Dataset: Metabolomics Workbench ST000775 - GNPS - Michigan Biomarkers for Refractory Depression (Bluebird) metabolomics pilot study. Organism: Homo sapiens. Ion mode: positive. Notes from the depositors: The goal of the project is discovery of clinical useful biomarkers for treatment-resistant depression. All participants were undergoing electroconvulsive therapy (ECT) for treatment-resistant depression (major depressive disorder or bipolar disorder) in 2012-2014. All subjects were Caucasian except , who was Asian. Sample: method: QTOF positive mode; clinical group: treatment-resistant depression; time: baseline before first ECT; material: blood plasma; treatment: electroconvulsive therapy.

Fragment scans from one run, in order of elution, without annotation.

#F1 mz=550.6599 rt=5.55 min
# Product m/z, intensity
59.066, 31
100.113, 33
163.129, 51
184.079, 36
356.351, 100
533.415, 61

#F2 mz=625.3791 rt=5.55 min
# Product m/z, intensity
116.968, 8
134.979, 4
195.035, 100
237.082, 18
371.050, 3
431.118, 8
431.366, 5
625.380, 33

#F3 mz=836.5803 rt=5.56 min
# Product m/z, intensity
184.074, 14
195.037, 6
371.035, 3
371.061, 5
389.066, 5
516.308, 2
529.497, 2
651.491, 4
651.522, 6
651.555, 6
653.479, 3
778.540, 100
836.573, 68

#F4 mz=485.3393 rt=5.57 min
# Product m/z, intensity
163.116, 2
165.092, 4
175.125, 2
177.090, 2
195.032, 1
274.197, 1
467.330, 11
485.339, 100

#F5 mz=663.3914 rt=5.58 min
# Product m/z, intensity
217.017, 100
469.324, 3
469.364, 42
551.318, 2
607.387, 6
646.494, 2
663.394, 51

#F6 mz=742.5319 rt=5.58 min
# Product m/z, intensity
125.005, 1
184.071, 18
279.155, 1
493.374, 1
521.155, 1
559.492, 5
559.522, 1
593.480, 1
638.180, 1
682.389, 1
683.473, 15
725.515, 1
742.541, 100

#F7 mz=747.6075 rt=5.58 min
# Product m/z, intensity
184.074, 48
301.075, 1
689.557, 60
729.598, 6
747.602, 100

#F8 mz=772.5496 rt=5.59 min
# Product m/z, intensity
184.072, 15
528.509, 1
529.509, 1
653.477, 3
712.544, 12
712.591, 1
772.546, 100

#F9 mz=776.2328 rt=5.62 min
# Product m/z, intensity
184.073, 7
223.063, 7
266.999, 6
281.051, 17
297.084, 6
341.018, 14
355.070, 41
371.101, 40
429.089, 20
445.119, 21
503.111, 15
519.138, 3
593.449, 21
617.181, 9
717.439, 23
730.540, 9
741.194, 13
776.230, 100

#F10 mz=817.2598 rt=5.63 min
# Product m/z, intensity
59.063, 8
179.108, 3
184.073, 3
219.175, 5
429.026, 1
470.229, 1
616.154, 2
616.178, 2
616.210, 2
632.343, 1
730.542, 14
752.503, 1
758.477, 1
759.559, 2
799.074, 1
800.498, 3
800.537, 3
817.260, 100

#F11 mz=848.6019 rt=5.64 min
# Product m/z, intensity
184.074, 21
250.255, 27
268.260, 8
395.189, 11
488.480, 15
506.485, 57
506.506, 16
524.507, 11
741.548, 10
752.526, 16
771.537, 24
788.465, 17
788.514, 20
788.554, 11
789.513, 43
790.621, 11
830.590, 100
830.646, 14

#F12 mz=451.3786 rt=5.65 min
# Product m/z, intensity
71.088, 7
151.075, 11
165.093, 17
177.093, 14
179.109, 8
205.124, 8
233.157, 8
247.169, 12
251.156, 10
265.180, 13
293.211, 13
335.267, 18
367.204, 15
373.312, 19
391.321, 24
391.339, 16
409.335, 62
451.379, 100

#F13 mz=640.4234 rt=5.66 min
# Product m/z, intensity
116.967, 5
165.094, 4
195.035, 53
224.053, 5
284.121, 5
366.382, 12
429.355, 7
429.380, 12
510.189, 48
511.189, 24
567.247, 21
567.279, 10
622.430, 7
623.271, 4
623.314, 100
623.349, 11
623.362, 4
640.425, 11

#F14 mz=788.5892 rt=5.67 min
# Product m/z, intensity
184.072, 15
730.538, 100
788.588, 27

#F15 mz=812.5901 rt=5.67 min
# Product m/z, intensity
184.074, 20
341.304, 2
559.157, 3
576.496, 2
616.157, 3
617.175, 12
617.211, 4
618.185, 44
627.504, 3
627.531, 9
627.553, 4
693.446, 3
730.518, 2
752.504, 11
754.539, 91
754.591, 2
754.619, 2
812.579, 100

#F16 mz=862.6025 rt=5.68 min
# Product m/z, intensity
184.073, 11
804.550, 100
862.609, 21

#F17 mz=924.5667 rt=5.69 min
# Product m/z, intensity
184.073, 12
730.537, 100
924.578, 26

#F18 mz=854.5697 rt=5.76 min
# Product m/z, intensity
184.073, 16
577.518, 26
794.501, 1
837.549, 3
851.835, 1
854.567, 100

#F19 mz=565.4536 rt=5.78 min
# Product m/z, intensity
59.064, 25
116.970, 6
177.096, 4
195.039, 29
268.947, 4
310.999, 3
329.006, 9
353.043, 3
353.053, 3
371.055, 80
429.377, 24
487.433, 7
489.395, 78
505.429, 9
505.451, 3
547.431, 5
563.674, 6
565.457, 100

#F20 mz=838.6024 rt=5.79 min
# Product m/z, intensity
184.074, 15
780.553, 100
838.603, 23

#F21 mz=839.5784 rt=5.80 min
# Product m/z, intensity
184.074, 12
579.534, 14
780.552, 8
781.556, 100

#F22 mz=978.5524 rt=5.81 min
# Product m/z, intensity
116.967, 5
195.037, 100
778.554, 7
780.545, 3
783.557, 3
784.553, 6
784.586, 24
803.462, 3
830.604, 7
854.477, 3
978.555, 77

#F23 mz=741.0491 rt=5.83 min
# Product m/z, intensity
146.981, 2
184.073, 44
444.219, 3
542.488, 20
558.474, 3
573.499, 4
595.470, 13
666.485, 32
682.455, 19
703.573, 50
704.570, 3
719.458, 13
725.556, 100
726.564, 5
741.049, 12

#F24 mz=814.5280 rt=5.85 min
# Product m/z, intensity
184.073, 14
756.553, 100
814.526, 3

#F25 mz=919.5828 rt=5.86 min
# Product m/z, intensity
542.490, 4
666.483, 16
725.555, 100
919.584, 13

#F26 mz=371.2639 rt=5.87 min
# Product m/z, intensity
86.096, 6
116.969, 10
118.922, 7
162.947, 34
180.958, 3
195.033, 8
222.014, 10
222.037, 7
222.053, 3
239.134, 6
240.034, 5
252.146, 4
264.270, 25
264.288, 3
354.349, 3
354.381, 4
362.258, 21
371.266, 100

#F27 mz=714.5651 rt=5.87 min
# Product m/z, intensity
184.073, 44
542.490, 23
573.479, 3
666.486, 44
703.574, 100
704.583, 8
714.559, 14

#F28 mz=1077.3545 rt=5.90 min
# Product m/z, intensity
542.491, 9
543.494, 3
666.480, 27
667.481, 15
723.242, 5
725.555, 100
726.561, 63
1017.553, 4
1077.343, 69

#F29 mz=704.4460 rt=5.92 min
# Product m/z, intensity
86.099, 3
125.001, 7
184.075, 100
184.964, 4
185.077, 40
686.567, 12
702.320, 8

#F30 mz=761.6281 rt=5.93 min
# Product m/z, intensity
184.074, 29
703.574, 100
761.623, 15

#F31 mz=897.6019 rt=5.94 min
# Product m/z, intensity
184.074, 20
703.575, 100
897.601, 20

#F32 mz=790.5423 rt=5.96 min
# Product m/z, intensity
184.074, 26
185.075, 2
605.536, 2
607.476, 9
649.504, 3
703.576, 3
731.458, 9
756.556, 2
757.542, 2
757.581, 2
780.558, 12
781.552, 13
782.566, 71
783.565, 8
790.539, 100

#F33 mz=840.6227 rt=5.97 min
# Product m/z, intensity
184.074, 13
782.565, 100
840.619, 14

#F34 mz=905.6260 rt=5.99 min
# Product m/z, intensity
341.306, 4
342.310, 3
627.532, 20
628.536, 100
806.564, 3
888.562, 20

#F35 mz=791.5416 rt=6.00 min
# Product m/z, intensity
184.074, 20
782.569, 100
783.570, 81
784.570, 3
791.553, 30

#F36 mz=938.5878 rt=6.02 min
# Product m/z, intensity
184.073, 10
744.552, 100
880.586, 3
938.581, 28

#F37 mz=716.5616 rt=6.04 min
# Product m/z, intensity
124.999, 1
184.073, 28
264.268, 6
282.273, 1
506.491, 3
518.493, 11
520.499, 1
520.521, 1
536.505, 12
575.482, 1
575.499, 1
575.520, 2
698.556, 27
698.609, 1
699.524, 1
714.271, 1
714.288, 1
716.557, 100

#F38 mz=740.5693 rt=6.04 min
# Product m/z, intensity
125.001, 3
184.073, 100
557.500, 2
568.502, 6
569.505, 2
599.503, 50
681.483, 7
681.508, 2
692.494, 5
692.516, 2
729.585, 18
730.607, 2

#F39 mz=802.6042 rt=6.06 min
# Product m/z, intensity
184.074, 25
219.175, 17
220.178, 7
619.468, 24
743.463, 24
744.553, 100
785.535, 4

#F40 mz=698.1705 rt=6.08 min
# Product m/z, intensity
521.134, 6
521.156, 4
521.179, 3
557.145, 3
579.158, 5
594.170, 28
616.162, 3
616.194, 3
638.160, 100
656.168, 32

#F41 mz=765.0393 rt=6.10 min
# Product m/z, intensity
184.073, 58
185.076, 5
337.278, 13
339.298, 3
526.314, 4
623.501, 100
624.502, 83
666.476, 3
692.508, 6
706.580, 65
707.526, 4
707.557, 4
707.596, 5
725.551, 16
725.589, 7
751.573, 23
762.125, 4
765.046, 16

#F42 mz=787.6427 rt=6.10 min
# Product m/z, intensity
184.073, 27
478.331, 3
550.328, 3
668.491, 3
727.573, 21
729.592, 100

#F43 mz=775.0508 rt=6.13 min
# Product m/z, intensity
184.074, 5
367.197, 1
444.222, 3
444.232, 2
478.321, 4
504.509, 3
522.523, 5
523.534, 2
550.334, 5
603.540, 1
603.552, 2
616.157, 3
616.186, 4
616.206, 4
646.950, 3
712.273, 5
717.567, 4
775.054, 100

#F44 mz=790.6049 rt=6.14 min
# Product m/z, intensity
184.075, 17
369.353, 13
404.390, 4
732.554, 100
790.601, 22

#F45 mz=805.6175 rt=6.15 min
# Product m/z, intensity
184.074, 30
185.076, 1
600.504, 1
621.482, 1
622.491, 5
745.472, 1
746.481, 5
769.474, 1
782.562, 3
782.604, 1
787.599, 1
804.006, 1
805.616, 100

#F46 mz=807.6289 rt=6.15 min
# Product m/z, intensity
86.099, 4
125.001, 10
184.074, 100
184.851, 4
184.964, 7
185.077, 38
496.340, 3
497.343, 4
551.330, 3
624.508, 3
804.986, 22

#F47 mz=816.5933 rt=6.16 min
# Product m/z, intensity
184.074, 44
185.078, 5
758.563, 17
806.565, 50
807.572, 100
808.575, 87
809.583, 39
816.585, 82

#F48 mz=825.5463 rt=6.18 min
# Product m/z, intensity
184.073, 5
367.192, 1
478.330, 16
496.330, 1
550.327, 16
623.502, 7
661.424, 2
697.423, 4
697.454, 1
697.937, 2
712.250, 1
767.565, 2
767.609, 1
785.440, 3
806.563, 18
807.567, 4
808.570, 2
825.543, 100

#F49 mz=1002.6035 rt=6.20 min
# Product m/z, intensity
184.074, 8
806.561, 3
807.570, 21
808.577, 100
1002.604, 30

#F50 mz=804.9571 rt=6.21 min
# Product m/z, intensity
146.982, 6
184.073, 47
185.077, 8
186.077, 3
313.274, 3
599.499, 10
621.483, 100
622.488, 12
745.477, 84
746.483, 10
758.563, 6
759.570, 5
781.564, 3
782.574, 32
783.573, 61
784.575, 45
785.574, 19
786.579, 3

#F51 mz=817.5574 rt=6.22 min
# Product m/z, intensity
184.074, 21
185.077, 3
758.570, 8
759.571, 100
769.477, 3
784.567, 2
806.570, 14
807.570, 2
808.580, 2
809.590, 2

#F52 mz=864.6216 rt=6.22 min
# Product m/z, intensity
184.074, 12
806.569, 100
864.622, 16

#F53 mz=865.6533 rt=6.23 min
# Product m/z, intensity
184.073, 11
806.573, 8
807.572, 100

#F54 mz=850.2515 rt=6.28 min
# Product m/z, intensity
184.074, 11
223.068, 7
267.000, 5
281.050, 12
297.085, 6
341.019, 15
355.072, 63
371.098, 42
415.037, 3
429.086, 13
445.119, 39
503.113, 4
815.167, 8
815.204, 8
815.244, 7
832.567, 4
832.619, 4
850.252, 100

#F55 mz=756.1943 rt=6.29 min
# Product m/z, intensity
124.999, 4
184.074, 100
185.075, 7

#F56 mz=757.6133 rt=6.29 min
# Product m/z, intensity
125.001, 3
184.073, 100
185.076, 3

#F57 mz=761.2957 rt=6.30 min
# Product m/z, intensity
125.000, 4
184.073, 100
185.076, 43
186.078, 30
187.081, 4
759.130, 6

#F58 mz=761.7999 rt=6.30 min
# Product m/z, intensity
124.999, 3
184.074, 100
185.076, 54
186.078, 40
187.080, 6
759.132, 9

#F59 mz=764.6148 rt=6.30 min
# Product m/z, intensity
579.534, 81
623.502, 100

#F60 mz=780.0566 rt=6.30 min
# Product m/z, intensity
184.073, 50
185.077, 6
575.498, 5
597.484, 20
721.473, 26
758.566, 74
759.570, 100
760.573, 52

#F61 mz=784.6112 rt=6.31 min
# Product m/z, intensity
125.000, 4
184.073, 100
185.076, 40
186.078, 16
782.054, 8

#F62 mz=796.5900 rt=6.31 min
# Product m/z, intensity
162.956, 6
184.073, 100
185.079, 4
737.449, 65
759.594, 3
784.569, 7
784.608, 4
793.991, 6
794.053, 6

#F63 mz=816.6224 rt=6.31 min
# Product m/z, intensity
184.073, 15
758.567, 100
816.620, 16

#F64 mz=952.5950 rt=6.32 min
# Product m/z, intensity
184.073, 10
758.567, 100
952.595, 21

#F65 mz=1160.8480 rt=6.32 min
# Product m/z, intensity
184.073, 16
597.483, 5
598.489, 2
721.484, 6
722.475, 3
722.506, 3
758.568, 100
759.573, 42
760.595, 2
780.548, 100
781.553, 57
782.567, 71
783.568, 19
804.552, 49
805.544, 29
806.546, 5
806.575, 5
1160.835, 49

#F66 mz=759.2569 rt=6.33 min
# Product m/z, intensity
86.098, 6
125.000, 13
166.063, 3
184.073, 100
184.851, 5
184.963, 6
185.076, 32
496.339, 4
497.343, 4
503.329, 2
576.503, 3
757.140, 15

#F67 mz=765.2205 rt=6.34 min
# Product m/z, intensity
579.532, 30
580.537, 87
623.502, 17
624.506, 100

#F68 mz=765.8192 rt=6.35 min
# Product m/z, intensity
579.533, 24
580.538, 100
623.503, 6
624.506, 86

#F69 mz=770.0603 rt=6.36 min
# Product m/z, intensity
184.073, 8
579.533, 17
580.537, 100
581.541, 40
597.481, 3
721.478, 3
722.483, 2
752.551, 5
753.552, 3
758.566, 20
759.569, 18
770.058, 2

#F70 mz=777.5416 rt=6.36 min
# Product m/z, intensity
184.071, 3
478.329, 12
479.332, 1
490.297, 1
502.332, 14
503.334, 1
575.508, 5
637.415, 1
640.280, 1
649.420, 5
664.274, 1
737.450, 2
748.006, 1
758.569, 5
759.588, 1
772.509, 1
775.061, 1
777.539, 100

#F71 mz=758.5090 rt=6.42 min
# Product m/z, intensity
86.098, 4
125.000, 9
184.074, 100
184.851, 4
184.964, 8
185.069, 3
185.169, 4
478.326, 2
496.340, 7
502.329, 3
575.503, 3
756.139, 17

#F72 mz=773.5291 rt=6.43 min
# Product m/z, intensity
184.073, 100
185.075, 8
195.002, 21
385.272, 7
386.291, 5
579.526, 7
580.510, 5
581.545, 6
601.521, 8
746.570, 53
746.615, 6
747.579, 10
758.531, 7
758.557, 5
758.576, 6
758.603, 10
762.495, 6
771.136, 5

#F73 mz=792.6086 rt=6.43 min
# Product m/z, intensity
184.074, 81
185.077, 8
186.078, 4
607.559, 11
650.525, 3
651.523, 23
758.564, 10
759.570, 10
782.568, 10
783.572, 10
784.585, 100
785.589, 10

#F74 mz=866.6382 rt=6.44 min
# Product m/z, intensity
184.073, 12
808.583, 100
866.635, 18
